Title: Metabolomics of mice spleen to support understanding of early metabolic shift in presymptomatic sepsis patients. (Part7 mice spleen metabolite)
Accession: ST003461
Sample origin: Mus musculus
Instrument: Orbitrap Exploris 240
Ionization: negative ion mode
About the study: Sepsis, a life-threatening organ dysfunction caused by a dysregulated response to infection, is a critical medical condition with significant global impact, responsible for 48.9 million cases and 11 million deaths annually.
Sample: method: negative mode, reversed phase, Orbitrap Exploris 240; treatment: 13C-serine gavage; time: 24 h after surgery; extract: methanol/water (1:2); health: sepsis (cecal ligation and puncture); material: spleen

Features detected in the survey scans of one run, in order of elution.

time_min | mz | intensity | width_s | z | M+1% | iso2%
6.69 | 279.148 | 1.0e5 | 5 | - | - | -
6.69 | 146.961 | 9.1e4 | 101 | - | - | -
6.69 | 244.168 | 8.7e4 | 3 | - | - | -
6.69 | 489.027 | 8.2e4 | 2 | - | - | -
6.70 | 364.188 | 4.4e5 | 3 | 1 | 21 | -
6.70 | 748.359 | 1.2e5 | 2 | 2 | 71 | -
6.70 | 411.083 | 1.1e5 | 3 | - | - | -
6.70 | 370.033 | 9.7e4 | 3 | - | - | -
6.70 | 401.071 | 6.3e4 | 3 | - | - | -
6.71 | 334.123 | 3.2e5 | 3 | 1 | 15 | -
6.71 | 409.105 | 3.1e5 | 3 | - | - | -
6.71 | 430.006 | 2.8e5 | 3 | - | - | -
6.71 | 444.196 | 2.5e5 | 3 | - | - | -
6.71 | 591.232 | 1.6e5 | 2 | - | - | -
6.71 | 363.100 | 1.3e5 | 3 | - | - | -
6.71 | 395.037 | 1.2e5 | 3 | - | - | -
6.71 | 626.323 | 1.1e5 | 3 | - | - | -
6.71 | 432.003 | 9.8e4 | 3 | - | - | -
6.71 | 478.181 | 7.7e4 | 3 | - | - | -
6.71 | 786.896 | 7.0e4 | 3 | - | - | -
6.72 | 835.397 | 9.2e4 | 3 | - | - | -
6.72 | 521.335 | 8.3e4 | 2 | - | - | -
6.73 | 128.878 | 1.5e5 | 10 | - | - | -
6.73 | 490.181 | 1.2e5 | 3 | - | - | -
6.73 | 412.165 | 7.4e4 | 4 | - | - | -
6.73 | 427.257 | 6.9e4 | 3 | - | - | -
6.74 | 316.167 | 5.5e5 | 3 | - | - | -
6.74 | 405.251 | 2.9e5 | 4 | 1 | 23 | -
6.74 | 121.029 | 1.5e5 | 4 | - | - | -
6.74 | 371.230 | 9.7e4 | 3 | - | - | -
6.74 | 350.172 | 8.9e4 | 3 | - | - | -
6.74 | 373.123 | 6.6e4 | 3 | - | - | -
6.75 | 492.197 | 1.7e5 | 3 | - | - | -
6.75 | 357.128 | 1.4e5 | 3 | - | - | -
6.75 | 334.178 | 1.2e5 | 3 | - | - | -
6.75 | 227.104 | 9.8e4 | 5 | - | - | -
6.75 | 452.238 | 9.0e4 | 3 | - | - | -
6.75 | 374.222 | 7.6e4 | 3 | - | - | -
6.75 | 275.105 | 7.5e4 | 3 | - | - | -
6.75 | 300.135 | 7.5e4 | 4 | - | - | -
6.75 | 401.241 | 7.4e4 | 3 | - | - | -
6.75 | 158.082 | 6.4e4 | 7 | - | - | -
6.76 | 243.135 | 4.0e5 | 3 | - | - | -
6.76 | 320.162 | 2.4e5 | 3 | - | - | -
6.76 | 660.279 | 2.4e5 | 3 | 1 | 42 | -
6.76 | 402.021 | 2.1e5 | 3 | - | - | -
6.76 | 521.299 | 9.9e4 | 3 | - | - | -
6.76 | 207.012 | 6.7e4 | 3 | - | - | -
6.78 | 399.261 | 5.4e5 | 3 | 1 | 24 | -
6.78 | 555.319 | 3.8e5 | 3 | 1 | 32 | -
6.78 | 307.130 | 2.0e5 | 3 | - | - | -
6.78 | 414.046 | 1.9e5 | 3 | - | - | -
6.78 | 345.143 | 1.7e5 | 3 | - | - | -
6.78 | 377.081 | 1.7e5 | 3 | - | - | -
6.78 | 372.214 | 1.2e5 | 3 | - | - | -
6.78 | 420.083 | 8.0e4 | 3 | - | - | -
6.78 | 654.236 | 7.8e4 | 2 | - | - | -
6.78 | 967.595 | 6.8e4 | 3 | - | - | -
6.79 | 162.839 | 2.5e5 | 9 | - | - | -
6.79 | 134.865 | 1.2e5 | 8 | - | - | -
6.79 | 305.118 | 9.0e4 | 4 | - | - | -
6.79 | 846.380 | 8.6e4 | 3 | 2 | 92 | -
6.79 | 331.141 | 8.1e4 | 3 | - | - | -
6.79 | 256.955 | 6.8e4 | 20 | - | - | -
6.79 | 115.076 | 6.1e4 | 3 | - | - | -
6.80 | 435.238 | 2.8e5 | 4 | 1 | 22 | 31
6.80 | 160.842 | 2.5e5 | 9 | - | - | -
6.80 | 126.881 | 2.3e5 | 11 | - | - | -
6.80 | 217.866 | 1.9e5 | 7 | - | - | -
6.80 | 462.257 | 1.9e5 | 4 | 1 | 23 | -
6.80 | 172.868 | 1.4e5 | 10 | - | - | -
6.80 | 344.219 | 1.3e5 | 3 | - | - | -
6.80 | 229.874 | 1.3e5 | 9 | - | - | -
6.80 | 183.848 | 1.2e5 | 8 | - | - | -
6.80 | 239.903 | 1.2e5 | 65 | - | - | -
6.80 | 445.267 | 1.0e5 | 3 | - | - | -
6.80 | 458.213 | 8.9e4 | 3 | - | - | -
6.80 | 159.066 | 8.7e4 | 5 | - | - | -
6.80 | 457.267 | 8.5e4 | 3 | - | - | -
6.80 | 164.836 | 8.2e4 | 9 | - | - | -
6.80 | 205.840 | 7.8e4 | 7 | - | - | -
6.80 | 207.837 | 7.6e4 | 7 | - | - | -
6.80 | 185.845 | 7.4e4 | 15 | - | - | -
6.80 | 219.845 | 7.3e4 | 8 | - | - | -
6.80 | 826.459 | 7.2e4 | 3 | 1 | 63 | -
6.81 | 657.456 | 3.1e5 | 2 | - | - | -
6.81 | 170.871 | 2.2e5 | 9 | - | - | -
6.81 | 132.868 | 1.3e5 | 9 | - | - | -
6.81 | 360.195 | 1.2e5 | 4 | - | - | -
6.81 | 392.220 | 1.1e5 | 3 | - | - | -
6.81 | 197.890 | 8.0e4 | 8 | - | - | -
6.81 | 474.189 | 6.0e4 | 3 | - | - | -
6.82 | 364.201 | 3.5e5 | 3 | - | - | -
6.82 | 461.089 | 3.2e5 | 3 | - | - | -
6.82 | 391.220 | 2.2e5 | 3 | - | - | -
6.82 | 293.114 | 2.1e5 | 3 | - | - | -
6.82 | 430.160 | 1.6e5 | 3 | - | - | -
6.82 | 451.061 | 1.6e5 | 4 | - | - | -
6.82 | 384.155 | 1.5e5 | 3 | - | - | -
6.82 | 416.092 | 1.3e5 | 3 | - | - | -
